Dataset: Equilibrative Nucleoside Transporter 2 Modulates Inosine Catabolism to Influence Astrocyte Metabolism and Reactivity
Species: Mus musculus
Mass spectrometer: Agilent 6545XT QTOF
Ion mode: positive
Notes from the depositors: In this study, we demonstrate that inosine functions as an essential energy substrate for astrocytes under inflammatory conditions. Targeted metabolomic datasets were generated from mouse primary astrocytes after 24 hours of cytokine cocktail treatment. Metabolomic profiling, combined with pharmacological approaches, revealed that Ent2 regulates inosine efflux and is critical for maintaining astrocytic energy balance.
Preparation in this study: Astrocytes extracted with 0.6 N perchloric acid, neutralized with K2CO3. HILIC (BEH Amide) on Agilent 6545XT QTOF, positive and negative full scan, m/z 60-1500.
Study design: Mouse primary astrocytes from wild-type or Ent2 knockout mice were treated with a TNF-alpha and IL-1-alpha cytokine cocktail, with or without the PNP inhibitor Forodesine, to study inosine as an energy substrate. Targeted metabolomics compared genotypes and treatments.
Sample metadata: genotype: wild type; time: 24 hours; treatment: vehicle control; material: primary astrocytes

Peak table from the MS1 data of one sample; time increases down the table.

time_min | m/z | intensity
5.24 | 672.068 | 1.0e3
5.24 | 87.055 | 6.9e2
5.24 | 104.071 | 3.7e2
5.25 | 194.032 | 1.4e3
5.25 | 234.023 | 1.3e3
5.25 | 98.000 | 9.3e2
5.25 | 656.094 | 7.1e2
5.25 | 269.944 | 4.6e2
5.25 | 694.049 | 3.9e2
5.25 | 227.124 | 3.3e2
5.25 | 79.054 | 3.3e2
5.25 | 402.097 | 2.7e2
5.26 | 564.081 | 1.5e3
5.26 | 783.406 | 8.2e2
5.26 | 465.229 | 3.9e2
5.27 | 548.107 | 5.9e2
5.27 | 429.239 | 3.3e2
5.27 | 127.074 | 3.0e2
5.27 | 165.053 | 2.8e2
5.27 | 196.877 | 5.2e2
5.27 | 399.346 | 3.2e2
5.28 | 212.851 | 5.5e2
5.29 | 130.141 | 1.0e3
5.29 | 178.873 | 4.0e2
5.30 | 121.101 | 4.3e2
5.30 | 124.086 | 3.9e2
5.30 | 213.207 | 3.3e2
5.31 | 130.159 | 4.2e2
5.31 | 102.055 | 3.8e2
5.31 | 103.086 | 3.0e2
5.32 | 172.181 | 7.5e2
5.32 | 391.127 | 4.1e2
5.32 | 383.996 | 2.8e2
5.32 | 111.044 | 2.6e2
5.32 | 447.066 | 1.3e3
5.32 | 112.051 | 1.3e3
5.32 | 298.096 | 9.9e2
5.32 | 362.013 | 6.8e2
5.32 | 346.040 | 6.4e2
5.32 | 115.075 | 4.6e2
5.32 | 56.049 | 3.5e2
5.33 | 349.053 | 1.2e3
5.33 | 97.028 | 1.2e3
5.33 | 405.008 | 7.3e2
5.34 | 371.035 | 1.3e3
5.34 | 424.964 | 1.0e3
5.34 | 408.990 | 1.0e3
5.34 | 446.947 | 4.9e2
5.34 | 430.972 | 2.9e2
5.34 | 393.017 | 2.7e2
5.35 | 147.168 | 4.8e2
5.35 | 82.914 | 4.7e2
5.35 | 167.107 | 4.4e2
5.35 | 125.071 | 3.3e2
5.35 | 82.997 | 3.2e2
5.36 | 184.180 | 3.4e2
5.36 | 109.076 | 3.0e2
5.36 | 100.076 | 2.7e2
5.37 | 144.927 | 5.9e2
5.37 | 90.110 | 3.9e2
5.37 | 186.196 | 3.1e2
5.37 | 339.704 | 3.1e2
5.37 | 127.075 | 3.1e2
5.38 | 196.877 | 6.8e2
5.38 | 116.071 | 4.4e2
5.39 | 212.851 | 5.8e2
5.39 | 59.060 | 5.7e2
5.39 | 201.102 | 5.2e2
5.40 | 294.853 | 8.4e2
5.40 | 278.879 | 5.0e2
5.40 | 156.041 | 3.6e2
5.41 | 174.896 | 1.3e3
5.41 | 142.947 | 4.4e2
5.41 | 123.055 | 3.0e2
5.41 | 111.044 | 2.5e2
5.43 | 356.075 | 9.0e2
5.43 | 416.858 | 6.5e2
5.43 | 280.963 | 4.9e2
5.43 | 302.922 | 3.1e2
5.44 | 158.921 | 7.0e2
5.44 | 454.814 | 4.2e2
5.47 | 512.038 | 4.7e2
5.47 | 450.017 | 1.2e3
5.47 | 348.069 | 8.1e2
5.48 | 590.240 | 8.3e2
5.48 | 250.986 | 3.3e2
5.51 | 278.880 | 3.6e2
5.54 | 115.076 | 4.8e2
5.54 | 198.027 | 3.9e2
5.55 | 165.054 | 3.5e2
5.55 | 572.327 | 3.5e2
5.56 | 283.045 | 1.4e3
5.56 | 321.000 | 6.5e2
5.56 | 424.063 | 4.9e2
5.56 | 342.981 | 3.6e2
5.57 | 305.026 | 1.0e3
5.57 | 120.966 | 5.9e2
5.57 | 532.184 | 4.8e2
5.57 | 201.963 | 1.1e3
5.57 | 322.069 | 5.0e2
